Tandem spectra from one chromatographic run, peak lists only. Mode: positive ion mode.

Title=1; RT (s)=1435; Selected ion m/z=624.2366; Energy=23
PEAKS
1. 295.103/100
2. 369.123/48
3. 174.988/46
4. 146.869/46
5. 162.123/46
6. 247.727/41
7. 428.804/41
8. 69.006/41
9. 391.837/40
10. 345.016/39
END

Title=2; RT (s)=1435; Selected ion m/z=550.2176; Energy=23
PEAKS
1. 76.047/100
2. 475.318/97
3. 460.724/94
4. 72.053/86
5. 141.813/82
END

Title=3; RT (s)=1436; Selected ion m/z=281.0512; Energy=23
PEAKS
1. 281.051/100
2. 147.046/34
3. 124.851/34
4. 277.188/34
5. 228.262/31
6. 237.097/30
END

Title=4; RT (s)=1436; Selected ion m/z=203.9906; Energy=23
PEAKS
1. 203.990/100
2. 52.961/22
3. 67.003/18
4. 122.103/17
5. 87.982/17
6. 59.925/17
7. 161.910/16
8. 182.130/16
9. 93.894/16
10. 73.038/15
END

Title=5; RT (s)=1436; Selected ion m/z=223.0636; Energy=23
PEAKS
1. 223.064/100
2. 173.986/14
3. 71.050/12
END

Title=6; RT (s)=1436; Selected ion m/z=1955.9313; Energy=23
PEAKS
1. 1426.765/100
2. 183.313/91
3. 253.545/84
4. 159.949/80
5. 1667.809/80
6. 189.865/78
7. 965.757/74
8. 537.903/70
9. 223.586/69
END

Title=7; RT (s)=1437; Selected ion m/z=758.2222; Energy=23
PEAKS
1. 299.062/100
2. 429.088/74
3. 503.106/55
4. 415.036/44
5. 355.070/42
6. 359.028/32
7. 281.051/31
8. 239.095/23
9. 221.085/16
10. 341.019/12
END

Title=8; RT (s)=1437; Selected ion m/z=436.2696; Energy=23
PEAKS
1. 427.198/100
2. 392.722/100
3. 162.210/96
4. 123.020/88
5. 97.010/81
END

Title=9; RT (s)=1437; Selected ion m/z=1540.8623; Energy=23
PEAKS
1. 1477.024/100
2. 869.366/98
3. 514.119/88
4. 502.931/83
5. 168.864/82
6. 1214.756/80
7. 184.709/79
END

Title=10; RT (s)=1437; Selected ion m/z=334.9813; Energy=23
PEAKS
1. 205.024/100
2. 257.386/41
3. 172.681/38
4. 69.056/36
5. 192.606/34
6. 152.681/34
7. 240.466/34
8. 74.137/32
9. 123.668/31
END

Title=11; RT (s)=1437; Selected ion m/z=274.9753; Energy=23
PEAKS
1. 121.584/100
2. 73.815/91
3. 121.714/86
4. 86.560/82
5. 159.737/80
6. 205.115/79
END

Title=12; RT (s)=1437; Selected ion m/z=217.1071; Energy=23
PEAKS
1. 217.106/100
2. 155.070/40
3. 146.991/18
4. 78.889/16
END

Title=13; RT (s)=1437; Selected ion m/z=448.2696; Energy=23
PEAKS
1. 107.130/100
2. 203.071/92
3. 200.790/91
4. 105.857/86
5. 115.011/83
6. 235.127/82
END

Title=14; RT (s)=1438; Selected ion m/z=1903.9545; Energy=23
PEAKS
1. 262.113/100
2. 1188.028/100
3. 1156.280/95
4. 468.814/93
5. 1128.496/92
6. 227.529/91
7. 265.557/85
8. 236.063/84
9. 278.858/84
10. 243.446/81
END

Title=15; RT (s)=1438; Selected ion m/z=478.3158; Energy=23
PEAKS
1. 100.395/100
2. 472.960/98
3. 59.592/96
4. 91.621/95
5. 116.835/92
6. 151.538/85
7. 265.354/85
END

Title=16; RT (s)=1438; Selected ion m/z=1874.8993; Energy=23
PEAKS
1. 969.686/100
2. 156.836/97
3. 1104.996/90
4. 480.592/88
5. 163.879/84
6. 179.697/83
7. 342.091/83
8. 256.890/82
9. 432.015/81
10. 165.114/78
END

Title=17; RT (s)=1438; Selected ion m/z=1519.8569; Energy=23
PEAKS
1. 483.803/100
2. 919.455/97
3. 1167.120/96
4. 1325.269/95
5. 655.049/93
6. 395.206/92
7. 198.104/89
END

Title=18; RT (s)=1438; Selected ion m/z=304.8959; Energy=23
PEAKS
1. 71.998/100
2. 76.974/80
3. 132.881/72
4. 109.011/70
END

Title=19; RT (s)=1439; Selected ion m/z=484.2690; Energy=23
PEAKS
1. 54.458/100
2. 69.478/94
3. 484.274/93
4. 69.190/87
5. 159.189/84
6. 312.143/84
7. 100.285/82
8. 89.549/82
9. 222.345/80
10. 57.234/78
END

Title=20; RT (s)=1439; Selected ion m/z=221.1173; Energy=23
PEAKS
1. 221.117/100
2. 90.977/47
3. 61.018/7
4. 91.980/7
5. 98.045/7
6. 67.893/6
7. 80.013/6
8. 94.113/6
END

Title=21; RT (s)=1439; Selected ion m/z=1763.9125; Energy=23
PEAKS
1. 203.085/100
2. 1518.749/22
3. 1187.876/22
4. 310.685/21
5. 794.855/19
6. 181.426/19
7. 180.307/19
8. 471.760/17
9. 193.375/17
10. 473.729/16
END

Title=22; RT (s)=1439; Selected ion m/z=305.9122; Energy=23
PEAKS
1. 85.691/100
2. 56.909/99
3. 67.713/94
4. 114.977/91
5. 81.633/88
6. 163.782/86
7. 203.956/86
8. 65.747/83
END

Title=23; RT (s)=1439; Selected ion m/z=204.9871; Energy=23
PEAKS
1. 204.987/100
2. 88.978/24
3. 138.852/11
4. 176.893/10
END

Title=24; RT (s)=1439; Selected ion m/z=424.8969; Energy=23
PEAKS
1. 229.812/100
2. 345.189/98
3. 108.977/91
END

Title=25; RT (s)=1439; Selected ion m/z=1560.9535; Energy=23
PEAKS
1. 776.025/100
2. 309.103/99
3. 999.247/94
4. 246.481/86
5. 502.472/84
6. 600.973/79
7. 379.903/78
8. 859.080/78
9. 749.124/78
10. 390.899/76
END

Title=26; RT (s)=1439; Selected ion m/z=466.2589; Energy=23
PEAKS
1. 202.089/100
2. 181.050/62
3. 179.183/57
4. 205.041/56
5. 143.091/53
END

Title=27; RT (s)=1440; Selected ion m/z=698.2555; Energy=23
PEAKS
1. 295.103/100
2. 369.123/63
3. 239.095/51
4. 221.085/31
5. 234.966/24
6. 440.345/22
END

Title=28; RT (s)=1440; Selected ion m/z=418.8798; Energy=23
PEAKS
1. 282.906/100
2. 350.892/94
3. 205.829/78
4. 343.876/75
5. 108.045/74
6. 79.027/73
7. 78.025/71
8. 218.184/71
9. 331.033/70
10. 78.905/62
END

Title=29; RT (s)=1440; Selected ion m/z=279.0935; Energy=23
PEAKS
1. 279.094/100
2. 53.022/24
3. 102.090/17
4. 111.877/17
5. 171.911/16
END

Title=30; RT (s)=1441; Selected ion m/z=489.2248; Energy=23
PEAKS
1. 489.225/100
2. 418.996/11
3. 219.041/7
4. 305.181/7
5. 109.145/6
6. 284.353/6
7. 53.020/6
END

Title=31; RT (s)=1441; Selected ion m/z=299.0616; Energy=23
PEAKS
1. 299.062/100
2. 57.439/86
3. 225.128/85
4. 106.467/80
5. 249.532/77
6. 70.193/77
7. 62.465/73
8. 76.503/73
9. 140.474/73
10. 117.825/71
END

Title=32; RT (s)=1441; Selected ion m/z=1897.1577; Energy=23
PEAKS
1. 1551.104/100
2. 207.617/89
3. 562.799/86
4. 648.674/85
5. 826.081/81
6. 235.102/77
END

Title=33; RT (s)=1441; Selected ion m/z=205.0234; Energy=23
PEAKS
1. 205.023/100
2. 88.978/15
3. 106.086/11
4. 68.046/10
END

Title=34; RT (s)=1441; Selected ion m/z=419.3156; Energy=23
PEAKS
1. 282.905/100
2. 121.868/70
3. 227.758/68
4. 251.197/65
5. 119.936/56
6. 142.148/56
END

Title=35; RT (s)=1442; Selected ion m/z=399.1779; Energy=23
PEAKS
1. 399.178/100
2. 274.263/3
3. 182.776/2
4. 306.790/2
END

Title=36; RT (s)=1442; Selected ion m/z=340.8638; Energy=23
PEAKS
1. 173.096/100
2. 239.009/86
3. 256.218/80
4. 295.292/79
END

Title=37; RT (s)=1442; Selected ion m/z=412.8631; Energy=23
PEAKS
1. 202.066/100
2. 282.905/91
3. 200.028/72
4. 56.912/65
5. 76.990/65
6. 290.931/65
7. 175.013/64
8. 110.898/60
END

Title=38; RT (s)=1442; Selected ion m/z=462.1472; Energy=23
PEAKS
1. 80.484/100
2. 144.936/97
3. 183.221/94
4. 99.719/94
5. 448.556/90
6. 443.694/89
7. 330.447/88
8. 65.218/85
9. 182.699/85
10. 70.189/85
END

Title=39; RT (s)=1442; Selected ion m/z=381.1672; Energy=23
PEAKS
1. 381.167/100
2. 355.374/7
3. 145.104/6
4. 342.937/6
5. 106.006/6
6. 265.885/5
END

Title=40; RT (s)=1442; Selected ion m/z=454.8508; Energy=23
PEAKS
1. 64.337/100
2. 267.424/90
3. 67.654/86
4. 171.639/86
5. 77.562/85
6. 239.954/83
7. 76.729/80
8. 74.371/80
9. 153.469/78
END

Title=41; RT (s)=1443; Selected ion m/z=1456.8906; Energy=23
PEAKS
1. 1086.722/100
2. 1386.461/98
3. 225.749/89
4. 176.204/87
5. 391.945/86
6. 371.174/86
7. 463.235/85
8. 603.591/81
9. 611.509/78
END

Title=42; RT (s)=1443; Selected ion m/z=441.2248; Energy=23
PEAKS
1. 441.224/100
2. 126.974/4
3. 279.054/4
4. 202.958/4
5. 103.886/4
6. 72.994/3
7. 50.979/3
8. 100.128/3
END

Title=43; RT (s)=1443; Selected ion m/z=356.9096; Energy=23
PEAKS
1. 71.992/100
2. 66.259/88
3. 62.605/80
4. 129.422/77
5. 128.436/75
6. 61.522/74
7. 51.871/71
8. 73.603/71
END

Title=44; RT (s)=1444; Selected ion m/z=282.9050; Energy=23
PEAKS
1. 172.970/100
2. 230.102/81
3. 143.093/81
END

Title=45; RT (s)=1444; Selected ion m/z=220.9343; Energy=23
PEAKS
1. 90.977/100
2. 66.075/11
3. 53.911/11
END

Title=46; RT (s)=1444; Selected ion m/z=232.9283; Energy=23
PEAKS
1. 232.928/100
2. 214.919/62
3. 95.011/47
END

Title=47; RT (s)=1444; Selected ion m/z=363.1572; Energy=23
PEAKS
1. 363.157/100
2. 233.055/44
3. 202.066/32
4. 93.012/18
5. 301.061/18
6. 148.168/18
7. 111.144/18
8. 103.852/17
9. 103.884/17
10. 204.770/17
END

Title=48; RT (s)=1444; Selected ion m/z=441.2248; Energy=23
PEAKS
1. 204.811/100
2. 420.780/93
3. 108.966/87
4. 401.812/83
5. 72.918/83
END

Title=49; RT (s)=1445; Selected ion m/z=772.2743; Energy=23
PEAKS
1. 295.105/100
2. 500.952/68
3. 476.820/65
4. 286.965/63
5. 198.999/62
6. 178.098/59
7. 239.283/58
END

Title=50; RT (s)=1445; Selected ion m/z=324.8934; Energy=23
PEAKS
1. 119.956/100
2. 83.328/97
3. 108.253/95
4. 183.237/89
5. 229.531/87
6. 89.732/78
END

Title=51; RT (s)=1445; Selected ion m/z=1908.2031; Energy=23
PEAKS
1. 202.089/100
2. 998.043/70
3. 1731.498/60
4. 1802.828/56
5. 191.662/56
6. 300.362/56
7. 204.445/55
8. 371.824/51
END

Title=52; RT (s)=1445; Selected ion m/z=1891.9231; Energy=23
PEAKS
1. 202.089/100
2. 172.635/70
3. 509.241/64
4. 478.068/62
5. 545.487/61
6. 336.977/58
7. 218.879/58
8. 475.592/55
9. 162.672/52
END

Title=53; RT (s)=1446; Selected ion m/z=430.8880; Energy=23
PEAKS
1. 360.029/100
2. 361.025/91
3. 138.017/53
4. 98.984/53
5. 345.117/49
END

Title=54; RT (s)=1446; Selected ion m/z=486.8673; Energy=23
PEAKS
1. 202.066/100
2. 452.500/65
3. 76.731/63
4. 427.290/61
5. 58.494/58
6. 167.586/57
7. 103.789/56
END

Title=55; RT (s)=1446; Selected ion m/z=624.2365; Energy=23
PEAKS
1. 203.085/100
2. 221.083/21
3. 369.122/20
4. 399.303/19
5. 150.094/19
6. 218.918/18
7. 212.774/18
8. 159.888/17
END

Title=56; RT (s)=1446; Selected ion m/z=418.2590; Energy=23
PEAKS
1. 350.892/100
2. 202.089/97
3. 257.998/63
4. 387.967/55
5. 336.407/52
6. 146.169/48
7. 152.102/47
END

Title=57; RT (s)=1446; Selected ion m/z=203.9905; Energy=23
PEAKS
1. 203.991/100
2. 140.998/19
3. 88.978/17
4. 149.057/16
5. 143.836/16
6. 196.795/14
END

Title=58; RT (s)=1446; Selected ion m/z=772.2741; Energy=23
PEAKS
1. 274.976/100
2. 752.483/98
3. 88.978/97
4. 465.114/94
5. 189.142/93
6. 618.809/92
7. 234.756/87
8. 118.091/83
END

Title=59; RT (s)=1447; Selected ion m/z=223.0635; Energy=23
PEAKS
1. 223.064/100
2. 207.032/14
3. 137.042/11
4. 218.190/11
END

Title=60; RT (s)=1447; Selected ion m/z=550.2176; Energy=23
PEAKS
1. 226.390/100
2. 61.218/92
3. 328.246/84
4. 58.788/76
5. 61.291/75
6. 149.359/70
7. 179.325/69
8. 62.501/68
9. 125.045/68
10. 115.457/67
END

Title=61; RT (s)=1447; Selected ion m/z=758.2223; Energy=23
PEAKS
1. 299.062/100
2. 429.088/57
3. 503.107/48
4. 415.036/47
5. 355.070/37
6. 281.051/36
7. 359.028/36
8. 239.095/15
9. 221.085/14
10. 167.055/11
END

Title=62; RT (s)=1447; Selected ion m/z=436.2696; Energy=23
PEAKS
1. 263.064/100
2. 224.973/89
3. 200.825/89
4. 125.077/87
5. 77.089/83
END

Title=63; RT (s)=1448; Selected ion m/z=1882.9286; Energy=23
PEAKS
1. 574.634/100
2. 1406.612/94
3. 1143.228/93
4. 879.675/84
5. 252.761/84
6. 169.293/82
7. 1342.557/78
8. 231.392/77
9. 262.829/70
10. 178.573/66
END

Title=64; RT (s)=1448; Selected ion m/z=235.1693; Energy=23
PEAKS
1. 235.169/100
2. 118.571/1
END

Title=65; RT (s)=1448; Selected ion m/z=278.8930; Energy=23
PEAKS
1. 144.016/100
2. 109.058/95
3. 150.992/94
4. 273.135/89
END

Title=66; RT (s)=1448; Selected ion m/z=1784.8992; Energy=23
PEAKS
1. 202.089/100
2. 382.255/72
3. 458.869/61
4. 232.784/59
5. 1002.025/56
6. 402.971/55
7. 210.276/53
8. 607.230/53
END

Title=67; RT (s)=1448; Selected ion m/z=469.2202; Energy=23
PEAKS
1. 469.219/100
2. 75.997/25
3. 441.536/25
END

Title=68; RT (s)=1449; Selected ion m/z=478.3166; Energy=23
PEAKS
1. 238.816/100
2. 94.902/91
3. 180.071/86
4. 273.255/83
5. 304.793/80
6. 195.011/77
7. 79.048/77
END

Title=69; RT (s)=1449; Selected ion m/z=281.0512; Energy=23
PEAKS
1. 281.051/100
2. 255.980/34
3. 56.968/34
4. 114.056/33
END

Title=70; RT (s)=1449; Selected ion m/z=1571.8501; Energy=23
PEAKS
1. 1476.680/100
2. 464.279/95
3. 575.166/94
4. 223.233/92
5. 922.496/90
6. 1099.276/88
7. 565.882/84
8. 168.043/79
END

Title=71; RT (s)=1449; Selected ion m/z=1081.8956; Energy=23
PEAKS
1. 419.228/100
2. 643.941/94
3. 343.117/88
4. 324.327/87
5. 137.160/86
6. 314.031/85
7. 248.090/85
END

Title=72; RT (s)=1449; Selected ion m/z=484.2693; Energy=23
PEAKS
1. 484.275/100
2. 150.971/50
3. 439.791/43
4. 292.712/42
5. 245.130/42
6. 221.250/41
END

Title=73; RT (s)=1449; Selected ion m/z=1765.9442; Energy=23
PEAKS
1. 1467.446/100
2. 1451.998/97
3. 1131.296/89
4. 1204.300/87
5. 1493.995/84
6. 292.675/83
7. 241.721/79
8. 1213.154/79
9. 367.827/79
10. 319.223/77
END

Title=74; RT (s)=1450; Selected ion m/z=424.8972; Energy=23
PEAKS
1. 258.283/100
2. 420.385/91
3. 401.087/89
END

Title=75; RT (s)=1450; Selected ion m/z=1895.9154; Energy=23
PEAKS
1. 202.066/100
2. 203.765/66
3. 357.160/65
4. 903.516/64
5. 453.246/61
6. 889.512/60
7. 545.425/57
END

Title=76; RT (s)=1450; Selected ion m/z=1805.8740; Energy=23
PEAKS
1. 1558.875/100
2. 1513.731/87
3. 401.262/87
4. 1023.312/85
5. 336.662/83
6. 1803.428/83
7. 824.672/82
8. 1200.549/80
9. 390.479/78
10. 639.110/77
END

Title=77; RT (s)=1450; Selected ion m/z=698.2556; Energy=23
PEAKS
1. 295.103/100
2. 239.095/73
3. 369.122/63
4. 202.066/46
5. 641.322/45
6. 221.085/42
7. 299.063/39
8. 225.042/36
9. 333.757/30
10. 98.047/27
END

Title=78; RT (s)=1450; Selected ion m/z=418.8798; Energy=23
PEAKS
1. 350.891/100
2. 282.906/74
3. 390.268/62
4. 112.108/55
5. 65.092/53
6. 277.236/53
7. 58.976/50
8. 131.936/48
END

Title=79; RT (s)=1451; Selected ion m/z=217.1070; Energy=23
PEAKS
1. 217.106/100
2. 155.071/16
3. 80.070/15
4. 100.089/14
5. 185.216/12
6. 113.839/12
END

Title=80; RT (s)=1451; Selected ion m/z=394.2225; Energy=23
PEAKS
1. 78.954/100
2. 106.987/91
3. 125.875/89
4. 171.808/87
5. 263.073/83
END

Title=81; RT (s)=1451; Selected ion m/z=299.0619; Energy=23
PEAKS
1. 299.062/100
2. 192.792/55
3. 57.974/48
4. 71.057/46
5. 194.999/45
END

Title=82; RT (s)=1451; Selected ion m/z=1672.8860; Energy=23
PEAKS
1. 202.066/100
2. 1555.560/75
3. 234.152/71
4. 1338.022/68
5. 300.945/65
6. 160.900/63
7. 540.700/61
END

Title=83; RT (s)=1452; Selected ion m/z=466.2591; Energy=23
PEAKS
1. 203.070/100
2. 196.798/95
3. 60.059/93
4. 106.875/92
5. 69.091/87
6. 256.296/82
7. 276.259/80
8. 144.856/80
9. 202.155/78
END

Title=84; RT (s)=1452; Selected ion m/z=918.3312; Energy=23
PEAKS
1. 707.296/100
2. 832.305/100
3. 690.624/93
4. 564.930/89
5. 853.968/88
6. 253.136/84
7. 244.006/83
8. 306.834/77
9. 190.916/73
END

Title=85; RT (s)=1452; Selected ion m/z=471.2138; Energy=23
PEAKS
1. 471.214/100
2. 105.931/26
3. 303.018/23
4. 282.073/23
END

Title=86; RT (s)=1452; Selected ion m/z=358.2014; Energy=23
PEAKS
1. 343.851/100
2. 244.784/98
3. 167.176/97
4. 96.950/94
5. 112.861/90
6. 244.309/88
END

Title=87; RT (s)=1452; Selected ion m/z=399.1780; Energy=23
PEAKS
1. 399.178/100
2. 76.012/2
3. 194.161/2
4. 181.983/2
END

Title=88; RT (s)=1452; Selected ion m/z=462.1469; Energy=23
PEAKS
1. 403.279/100
2. 54.364/89
3. 128.385/86
4. 101.955/86
5. 192.692/82
6. 54.773/81
7. 137.877/80
8. 80.717/79
9. 199.403/78
END

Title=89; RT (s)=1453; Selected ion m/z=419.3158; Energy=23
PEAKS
1. 184.568/100
2. 80.801/99
3. 102.340/96
4. 261.006/94
5. 269.405/89
6. 73.100/89
7. 67.779/86
8. 54.838/85
9. 75.362/83
10. 278.668/83
END

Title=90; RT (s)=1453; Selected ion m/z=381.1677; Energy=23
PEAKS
1. 381.167/100
2. 88.978/9
3. 197.809/7
4. 201.777/6
5. 374.767/6
6. 295.701/6
7. 86.090/6
8. 361.262/5
END

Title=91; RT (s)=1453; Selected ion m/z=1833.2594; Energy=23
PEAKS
1. 192.843/100
2. 443.692/96
3. 847.470/90
4. 404.958/89
END

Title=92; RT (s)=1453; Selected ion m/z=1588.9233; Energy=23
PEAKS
1. 360.598/100
2. 239.974/98
3. 348.881/84
4. 1267.836/84
5. 714.263/83
6. 567.110/83
7. 177.922/81
8. 290.172/81
9. 423.844/81
10. 178.788/77
END

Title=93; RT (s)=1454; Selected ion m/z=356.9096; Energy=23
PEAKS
1. 287.007/100
2. 68.054/67
3. 118.947/65
4. 74.086/63
5. 265.215/61
6. 81.941/57
7. 112.032/51
END

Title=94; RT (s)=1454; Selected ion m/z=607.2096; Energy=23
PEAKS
1. 202.205/100
2. 275.629/99
3. 147.399/87
4. 102.697/86
5. 496.427/81
END

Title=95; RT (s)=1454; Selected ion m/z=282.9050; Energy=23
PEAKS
1. 232.927/100
2. 65.049/87
END

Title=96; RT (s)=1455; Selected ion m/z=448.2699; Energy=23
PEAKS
1. 417.034/100
2. 140.923/100
3. 406.759/96
4. 316.013/92
5. 243.143/91
6. 229.860/91
7. 58.027/87
8. 388.084/86
9. 174.863/85
10. 105.108/84
END

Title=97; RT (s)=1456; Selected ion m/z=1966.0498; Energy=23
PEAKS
1. 193.036/100
2. 1890.012/100
3. 244.052/98
4. 173.692/97
5. 1721.288/94
6. 283.236/94
7. 178.109/93
8. 455.708/93
9. 208.933/89
END

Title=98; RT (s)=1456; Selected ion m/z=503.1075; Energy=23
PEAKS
1. 299.062/100
2. 415.038/74
3. 281.051/37
4. 149.044/24
5. 76.046/24
6. 503.108/23
7. 239.095/23
8. 486.348/23
9. 68.900/22
10. 455.855/21
END

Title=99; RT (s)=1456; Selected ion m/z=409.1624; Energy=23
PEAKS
1. 409.162/100
2. 232.743/20
3. 318.793/20
4. 349.265/20
5. 56.974/19
6. 181.920/18
7. 296.727/17
8. 79.113/17
END

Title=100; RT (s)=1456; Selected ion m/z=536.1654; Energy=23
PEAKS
1. 299.061/100
2. 415.037/50
3. 503.108/32
4. 359.029/27
5. 281.051/22
6. 243.303/20
7. 532.837/19
8. 85.000/18
9. 129.158/18
END

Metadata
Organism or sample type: Homo sapiens
Acquired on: Thermo Orbitrap Exploris 240
Sample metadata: treatment: mock infection; material: cultured fibroblast cells; time: 72 hours post infection; strain: HFF-hTERT fibroblasts; chromatography: Reversed phase; Phenomenex Kinetex C18 (100 x 2.1mm,2.6um)
Title: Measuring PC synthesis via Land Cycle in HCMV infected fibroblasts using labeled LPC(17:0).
